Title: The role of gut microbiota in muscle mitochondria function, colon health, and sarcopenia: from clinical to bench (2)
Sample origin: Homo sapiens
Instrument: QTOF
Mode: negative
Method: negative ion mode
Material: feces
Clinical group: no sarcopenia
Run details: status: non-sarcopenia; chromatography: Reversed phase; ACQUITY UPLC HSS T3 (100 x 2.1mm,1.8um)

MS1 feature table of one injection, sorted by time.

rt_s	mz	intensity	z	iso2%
763	150.938	7.6e2	-	-
763	488.738	3.5e2	-	-
763	238.888	6.7e2	-	-
763	450.789	4.7e2	-	-
763	180.948	2.4e2	-	-
764	243.844	7.5e2	-	-
764	272.828	4.3e2	-	-
764	87.926	4.0e2	-	-
764	268.953	3.1e2	-	-
764	374.805	6.7e2	-	-
764	368.790	5.9e2	-	-
764	218.886	4.6e2	-	-
764	259.838	4.4e2	-	-
764	196.924	4.0e2	-	-
764	466.758	3.3e2	-	-
765	152.917	6.4e2	-	-
765	212.901	4.3e2	-	-
765	95.952	3.6e2	-	-
765	80.957	3.6e2	-	-
765	383.756	3.0e2	-	-
765	358.839	2.9e2	-	-
766	314.875	5.5e2	-	-
766	218.905	4.7e2	-	-
767	384.760	4.9e2	-	-
767	250.846	4.8e2	-	-
767	265.919	4.0e2	-	-
767	195.877	3.0e2	-	-
767	245.843	4.0e2	-	-
767	332.838	2.8e2	-	-
768	249.840	3.6e2	-	-
768	503.702	4.7e2	-	-
769	248.845	7.3e2	-	-
769	336.857	6.6e2	-	-
769	183.877	4.3e2	-	-
770	514.892	2.8e2	-	-
770	1036.990	2.3e2	-	-
770	287.831	4.7e2	-	-
771	162.893	2.9e2	-	-
771	367.788	5.8e2	-	-
772	270.829	8.5e2	-	-
